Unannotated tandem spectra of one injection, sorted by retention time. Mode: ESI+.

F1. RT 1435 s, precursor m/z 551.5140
mass          Intensity [%]
---------------------------
497.3732      100
497.5081      5
498.3731      28
515.3453      58
516.3557      16
533.3944      24
534.3909      6

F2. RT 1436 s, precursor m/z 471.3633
mass          Intensity [%]
---------------------------
237.1226      30
238.1474      5
238.9390      6
256.9798      100
257.9746      12
285.0819      6
317.0616      11
435.0948      6
453.1898      23
454.1978      9

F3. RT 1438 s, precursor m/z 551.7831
mass          Intensity [%]
---------------------------
337.2725      6
455.2638      5
497.3597      100
498.3727      37
515.4026      53
516.3574      13
533.3905      25
534.3894      9

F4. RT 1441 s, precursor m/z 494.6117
mass          Intensity [%]
---------------------------
440.3615      100
441.3589      38
458.3497      61
459.3724      15
476.3657      46
477.3675      7

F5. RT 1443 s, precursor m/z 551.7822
mass          Intensity [%]
---------------------------
497.3735      100
498.3955      45
515.3756      69
516.3702      23
533.3666      35
534.3995      12

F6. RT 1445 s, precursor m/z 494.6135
mass          Intensity [%]
---------------------------
440.3404      100
441.3423      32
458.3547      50
459.3177      15
476.3635      45
477.3519      14

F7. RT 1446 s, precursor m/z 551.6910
mass          Intensity [%]
---------------------------
455.3173      4
497.3859      100
498.3761      34
515.3751      68
516.4196      18
533.3766      33
534.3743      7

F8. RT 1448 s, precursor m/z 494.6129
mass          Intensity [%]
---------------------------
440.3590      100
441.3538      36
458.3395      67
458.4964      4
459.3574      14
476.4023      53
477.3627      10

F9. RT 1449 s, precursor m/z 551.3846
mass          Intensity [%]
---------------------------
497.3474      100
498.3231      17
515.3585      57
516.3683      7
533.3694      31
534.3715      5

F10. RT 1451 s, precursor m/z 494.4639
mass          Intensity [%]
---------------------------
440.3541      100
441.3373      20
458.3598      60
459.3550      9
476.3676      54
477.3817      7

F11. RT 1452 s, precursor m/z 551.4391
mass          Intensity [%]
---------------------------
337.2246      5
455.3407      6
497.3906      100
498.3750      26
515.3975      67
516.3880      16
533.3967      36
534.4082      4

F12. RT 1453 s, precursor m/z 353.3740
mass          Intensity [%]
---------------------------
235.0991      19
241.2420      6
253.1229      33
271.1157      93
272.0684      4
285.2768      11
297.1127      8
307.1249      6
308.0858      4
317.2065      32
318.2645      11
335.1849      100
336.3165      5

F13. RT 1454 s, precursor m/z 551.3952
mass          Intensity [%]
---------------------------
455.3540      6
497.3859      100
498.3851      23
515.3963      62
516.3959      14
532.4048      4
533.3833      26
534.3215      5

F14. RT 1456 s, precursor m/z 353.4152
mass          Intensity [%]
---------------------------
225.0728      6
235.0792      19
245.0155      7
249.2034      4
253.1233      61
271.1015      95
272.1785      8
285.1145      8
317.1704      38
318.2411      5
335.2477      100
336.1932      15

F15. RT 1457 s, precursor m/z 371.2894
mass          Intensity [%]
---------------------------
317.1994      13
335.2403      27
353.2091      100
354.2422      9

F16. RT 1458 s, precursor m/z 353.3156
mass          Intensity [%]
---------------------------
223.0549      6
225.1486      10
227.1360      4
235.1350      14
236.1066      6
243.1383      4
245.0845      6
253.1187      37
267.0609      7
271.1424      65
272.1651      12
275.2421      4
285.1608      4
291.1030      6
297.1441      4
317.2359      67
318.3011      7
335.2074      100

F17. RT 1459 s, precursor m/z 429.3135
mass          Intensity [%]
---------------------------
221.9919      36
248.9977      100
257.2412      38
275.1168      81
300.1480      53
308.7111      66
313.0859      61
353.0858      39
355.0239      49
362.1484      49
379.0860      45
382.2811      58
386.0858      61
394.1792      47
401.2427      47
411.1116      50
412.2109      90
415.1548      66

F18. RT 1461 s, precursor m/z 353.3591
mass          Intensity [%]
---------------------------
235.1290      11
239.1976      5
245.0873      4
253.1091      52
253.9825      5
271.1556      100
285.1579      12
297.1724      4
307.2450      4
317.2206      57
329.2451      11
335.1879      88

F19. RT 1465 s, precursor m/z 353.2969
mass          Intensity [%]
---------------------------
205.0407      9
225.1559      8
235.1442      18
242.9801      19
243.2241      10
245.1322      10
248.0232      6
253.1228      60
271.1095      73
285.0620      15
293.0687      7
297.1588      13
307.2191      35
317.2182      44
329.2846      23
330.2523      10
335.2025      100
347.0858      10

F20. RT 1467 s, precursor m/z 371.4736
mass          Intensity [%]
---------------------------
223.0421      6
225.0012      12
239.0547      4
240.0858      8
253.2153      5
255.1482      5
269.1194      14
282.0231      8
317.2172      12
335.1724      22
339.9921      13
343.6842      13
353.1881      100
354.2314      9

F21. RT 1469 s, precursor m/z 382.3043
mass          Intensity [%]
---------------------------
238.0581      100
254.0829      14
255.0742      8
262.8680      7
267.0541      8
269.0233      12
283.1172      13
290.2731      11
294.1594      18
295.0591      14
322.1796      18
338.3252      20
341.1481      13
346.2387      11
355.1232      16
364.1685      62
365.2414      7
368.1105      8

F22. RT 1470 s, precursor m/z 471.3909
mass          Intensity [%]
---------------------------
212.9698      5
237.1439      29
256.9904      100
257.9775      12
270.9984      5
285.0357      19
289.1179      4
299.1085      7
317.1166      11
435.1970      5
452.3615      8
453.2340      41
454.2094      10

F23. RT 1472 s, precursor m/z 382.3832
mass          Intensity [%]
---------------------------
209.0226      9
238.0446      56
264.1481      17
269.1484      9
282.2757      12
294.1291      12
295.0853      12
306.0851      8
321.0958      10
322.1793      14
335.9610      15
338.2977      34
347.0243      7
354.1483      12
363.1250      28
364.1478      100
365.1793      43
373.3359      32

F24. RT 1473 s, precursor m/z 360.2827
mass          Intensity [%]
---------------------------
200.2422      27
226.2108      33
229.9604      16
242.1134      100
257.0550      20
258.1779      5
273.0224      10
274.9608      65
282.0024      25
287.0229      17
300.0858      15
304.2415      16
312.0228      21
323.1803      26
342.2357      39
343.1172      32
357.1794      16

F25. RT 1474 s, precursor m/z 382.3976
mass          Intensity [%]
---------------------------
225.2110      17
231.1482      8
238.1084      100
239.1484      20
251.0404      19
253.9921      16
267.0818      19
294.3017      5
295.1398      6
303.1169      25
319.1796      30
320.1794      15
322.2419      32
349.0546      8
350.3049      29
355.0940      15
364.1671      56
365.1802      38

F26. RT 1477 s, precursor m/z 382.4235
mass          Intensity [%]
---------------------------
203.1140      15
209.1464      12
211.1788      33
225.0867      37
238.0533      100
239.0851      19
251.0544      48
254.0853      20
260.0859      21
270.0858      40
294.1472      63
332.8359      98
350.1480      77
355.1450      38
355.3604      10
364.1788      25
365.1184      100
365.2607      30

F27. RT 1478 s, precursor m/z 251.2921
mass          Intensity [%]
---------------------------
208.1165      53
218.0172      15
232.1487      100

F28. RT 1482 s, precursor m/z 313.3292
mass          Intensity [%]
---------------------------
252.1798      41
266.3036      26
267.1171      90
272.0235      100
276.0518      13
295.1480      51

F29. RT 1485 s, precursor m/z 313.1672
mass          Intensity [%]
---------------------------
216.9922      24
294.0233      25
295.1036      100
295.2505      20

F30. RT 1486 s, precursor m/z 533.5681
mass          Intensity [%]
---------------------------
479.3723      17
480.4111      5
497.3717      54
498.4029      17
515.3873      100
516.3864      33

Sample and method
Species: Salinispora
Mass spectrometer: amaZon X
Study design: Crude extracts of Salinispora isolates recovered from Brazil were profiled by LC-MS/MS to explore their secondary metabolites. The runs are one extract per isolate, with no treatment comparison.
Preparation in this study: Crude extracts of Salinispora cultures analysed by LC-MS/MS in positive mode on an amaZon X ion-trap instrument.
Method: positive mode, amaZon X ion trap
Material: crude extract of culture
Title: Salinispora species from Brazil
MassIVE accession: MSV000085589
